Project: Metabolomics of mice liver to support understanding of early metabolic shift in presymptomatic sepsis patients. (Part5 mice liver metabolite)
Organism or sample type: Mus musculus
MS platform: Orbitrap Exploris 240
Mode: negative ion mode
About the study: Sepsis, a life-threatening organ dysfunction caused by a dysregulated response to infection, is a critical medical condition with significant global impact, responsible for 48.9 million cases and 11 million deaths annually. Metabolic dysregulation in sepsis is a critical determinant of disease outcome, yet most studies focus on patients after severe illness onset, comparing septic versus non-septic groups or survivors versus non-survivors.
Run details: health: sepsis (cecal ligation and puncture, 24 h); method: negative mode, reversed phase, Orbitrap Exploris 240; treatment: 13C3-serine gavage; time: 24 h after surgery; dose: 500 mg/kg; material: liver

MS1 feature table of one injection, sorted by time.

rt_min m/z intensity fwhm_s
6.26 392.031 6.6e4 3
6.26 347.034 6.3e4 3
6.26 332.183 5.5e4 3
6.27 100.934 3.4e5 15
6.27 706.390 2.2e5 3
6.27 407.157 1.8e5 3
6.27 759.891 1.2e5 3
6.27 635.342 1.2e5 3
6.27 368.177 8.1e4 3
6.27 480.190 7.9e4 3
6.28 432.106 3.2e5 3
6.28 354.090 2.6e5 3
6.28 429.236 9.2e4 3
6.28 352.151 7.7e4 3
6.28 356.086 7.5e4 3
6.28 164.072 6.2e4 3
6.28 323.123 5.5e4 3
6.28 112.990 5.1e4 9
6.29 338.149 3.9e5 3
6.29 599.228 2.5e5 3
6.29 372.214 2.1e5 3
6.29 358.198 1.2e5 3
6.29 365.168 1.1e5 3
6.29 677.244 1.1e5 3
6.29 258.146 7.8e4 3
6.29 445.231 6.2e4 6
6.30 509.214 3.3e5 3
6.30 300.193 2.5e5 4
6.30 587.230 1.7e5 2
6.30 311.943 1.5e5 3
6.30 519.242 1.4e5 3
6.30 511.211 1.2e5 3
6.30 536.233 1.0e5 3
6.30 414.186 8.9e4 4
6.30 330.204 7.0e4 5
6.30 748.360 5.7e4 4
6.30 387.138 5.4e4 3
6.31 530.356 3.2e5 2
6.31 789.318 2.1e5 3
6.31 346.198 1.6e5 3
6.31 473.238 1.6e5 3
6.31 158.082 1.3e5 3
6.31 717.857 1.3e5 3
6.31 692.294 1.2e5 3
6.31 671.385 1.1e5 3
6.31 336.170 1.0e5 3
6.31 733.846 8.0e4 3
6.31 561.316 5.8e4 3
6.32 319.052 3.7e5 3
6.32 343.149 3.6e5 3
6.32 297.143 3.2e5 3
6.32 354.021 2.9e5 3
6.32 366.215 2.5e5 3
6.32 328.073 2.3e5 3
6.32 355.028 2.0e5 3
6.32 356.018 1.9e5 3
6.32 512.231 1.8e5 3
6.32 230.153 1.6e5 3
6.32 370.084 1.6e5 3
6.32 365.131 1.5e5 3
6.32 357.251 1.5e5 3
6.32 372.083 1.4e5 3
6.32 397.068 1.4e5 3
6.32 498.341 1.4e5 3
6.32 345.125 1.3e5 3
6.32 475.011 1.3e5 3
6.32 321.049 1.1e5 3
6.32 265.133 1.0e5 3
6.32 185.166 9.9e4 3
6.32 318.044 9.0e4 3
6.32 415.220 8.9e4 3
6.32 220.065 8.6e4 3
6.32 387.055 8.5e4 3
6.32 333.077 8.3e4 3
6.32 203.082 8.2e4 4
6.32 314.133 7.7e4 3
6.32 378.035 7.4e4 3
6.32 359.114 7.1e4 3
6.32 362.054 7.0e4 3
6.32 358.083 6.5e4 3
6.32 725.392 5.8e4 3
6.32 542.999 5.2e4 3
6.33 407.193 3.2e5 3
6.33 748.869 1.9e5 2
6.33 523.314 1.7e5 3
6.33 390.167 1.4e5 3
6.33 468.320 1.2e5 3
6.33 378.203 1.0e5 3
6.33 442.065 9.2e4 3
6.33 560.367 8.4e4 3
6.33 421.209 6.6e4 3
6.33 356.144 5.5e4 2
6.33 438.074 5.1e4 3
6.35 444.197 1.6e5 3
6.35 366.180 1.2e5 3
6.35 456.295 1.2e5 2
6.35 772.385 7.8e4 3
6.35 687.812 7.1e4 3
6.35 267.081 5.8e4 3
6.35 652.841 5.2e4 3
